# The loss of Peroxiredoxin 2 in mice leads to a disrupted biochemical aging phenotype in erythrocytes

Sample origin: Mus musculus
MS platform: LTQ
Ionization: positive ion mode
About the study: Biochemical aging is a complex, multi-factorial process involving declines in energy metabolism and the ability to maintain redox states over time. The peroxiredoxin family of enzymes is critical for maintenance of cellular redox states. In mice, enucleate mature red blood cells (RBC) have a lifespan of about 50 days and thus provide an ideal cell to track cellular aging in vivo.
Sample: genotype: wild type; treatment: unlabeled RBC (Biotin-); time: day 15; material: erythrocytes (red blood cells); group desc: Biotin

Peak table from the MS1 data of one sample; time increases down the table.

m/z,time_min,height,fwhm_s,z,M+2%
592.8,6.35,1.0e4,6,-,-
424.9,6.35,7.7e3,2,-,-
380.5,6.35,6.0e3,4,-,-
245.1,6.36,2.8e4,11,-,-
295.1,6.36,2.7e4,15,-,-
215.1,6.36,2.2e4,23,-,-
326.3,6.36,2.0e4,6,-,-
118.2,6.36,1.6e4,27,-,-
221.1,6.36,1.5e4,12,-,-
128.2,6.36,1.4e4,11,-,-
406.7,6.36,1.2e4,6,-,-
283.1,6.36,2.3e4,20,-,-
214.1,6.36,2.0e4,13,-,-
340.3,6.36,2.0e4,9,-,-
331.0,6.36,2.0e4,6,-,-
253.2,6.36,1.7e4,4,-,-
125.2,6.36,1.4e4,21,-,-
381.2,6.36,1.0e4,4,-,-
364.9,6.36,7.9e3,10,-,-
124.2,6.37,5.7e4,28,-,-
804.6,6.37,3.8e4,5,-,-
193.2,6.37,3.1e4,22,-,-
188.1,6.37,2.4e4,21,-,-
250.0,6.37,1.7e4,13,-,-
132.2,6.37,1.5e4,30,-,-
379.7,6.37,1.2e4,2,-,-
373.3,6.37,1.1e4,7,-,-
479.5,6.37,9.2e3,3,-,-
184.1,6.38,5.5e4,16,-,-
279.1,6.38,5.3e4,20,-,-
217.1,6.38,5.3e4,27,-,-
278.3,6.38,4.3e4,11,-,-
127.2,6.38,2.9e4,25,-,-
225.1,6.38,2.5e4,20,-,-
309.0,6.38,2.3e4,20,-,-
134.2,6.38,2.1e4,15,-,-
138.2,6.38,1.7e4,27,-,-
141.2,6.38,1.6e4,33,-,-
344.9,6.38,1.5e4,2,-,-
140.2,6.38,1.4e4,20,-,-
382.2,6.38,1.1e4,4,-,-
359.0,6.38,1.0e4,2,-,-
325.3,6.39,4.6e4,12,-,-
170.1,6.39,4.3e4,17,-,-
364.1,6.39,1.0e4,5,-,-
807.1,6.39,9.5e3,2,-,-
462.7,6.39,7.7e3,5,-,-
507.8,6.39,6.4e3,3,-,-
315.2,6.39,1.7e4,8,-,-
322.4,6.39,1.7e4,2,-,-
267.1,6.39,1.6e4,21,-,-
310.0,6.39,1.4e4,10,-,-
379.2,6.39,7.3e3,2,-,-
464.4,6.39,7.1e3,3,-,-
410.1,6.40,3.0e4,4,-,-
143.2,6.40,2.7e4,27,-,-
363.2,6.40,1.1e4,11,-,-
345.3,6.40,7.1e3,3,-,-
370.4,6.40,3.0e4,12,-,-
368.6,6.40,3.0e4,11,-,-
526.1,6.40,2.9e4,9,-,-
285.1,6.40,2.4e4,16,-,-
377.5,6.40,1.2e4,4,-,-
211.0,6.41,3.3e4,30,-,-
375.3,6.41,3.1e4,16,1,-
453.1,6.42,9.9e3,7,-,-
156.2,6.42,1.6e4,18,-,-
359.2,6.42,9.4e3,7,-,-
244.2,6.43,2.1e4,11,-,-
393.2,6.43,1.1e4,6,-,-
159.1,6.44,2.0e4,28,-,-
158.2,6.44,1.9e4,27,-,-
154.2,6.44,1.8e4,22,-,-
806.7,6.44,1.2e4,2,-,-
482.8,6.45,1.8e4,15,-,-
122.2,6.45,8.5e3,19,-,-
111.2,6.45,6.6e3,34,-,-
209.2,6.46,4.0e4,20,-,-
259.9,6.46,2.5e4,24,-,-
115.2,6.46,2.0e4,36,-,-
390.5,6.46,1.3e4,5,-,-
142.2,6.46,1.2e4,4,-,-
293.0,6.46,8.2e3,5,-,-
345.1,6.46,7.8e3,5,-,-
360.0,6.46,7.3e3,2,-,-
131.1,6.47,1.8e4,31,-,-
343.1,6.47,7.5e3,8,-,-
347.8,6.47,6.9e3,6,-,-
410.4,6.47,1.8e4,4,-,-
606.9,6.48,1.2e4,38,-,-
482.1,6.48,7.1e3,5,-,-
322.5,6.49,9.0e3,2,-,-
137.2,6.51,2.9e4,29,-,-
293.2,6.52,6.2e3,7,-,-
144.2,6.53,1.3e4,24,-,-
329.3,6.53,1.3e4,5,-,-
341.2,6.53,7.4e3,3,-,-
145.1,6.55,2.7e4,31,-,-
336.2,6.56,1.1e4,5,-,-
409.9,6.56,8.3e3,5,-,-
411.2,6.57,2.4e4,4,1,-
120.2,6.57,1.1e4,22,-,-
113.2,6.57,1.0e4,34,-,-
372.1,6.57,6.6e3,4,-,-
804.7,6.61,7.7e3,5,-,-
126.2,6.62,2.5e4,3,-,-
805.5,6.62,8.8e3,3,1,-
312.0,6.62,6.1e3,2,-,-
336.8,6.63,4.4e4,6,-,-
411.6,6.63,2.0e4,5,-,-
409.5,6.64,7.6e3,5,-,-
123.1,6.67,3.8e4,32,-,-
311.2,6.68,6.5e3,7,-,-
805.5,6.71,7.5e3,3,-,-
411.1,6.74,1.3e4,12,-,-
336.2,6.75,8.8e3,8,-,-
126.1,6.85,1.5e4,7,-,-
394.4,6.89,4.6e4,5,-,-
411.0,7.20,6.9e3,15,-,-
394.4,7.27,3.6e4,8,-,-
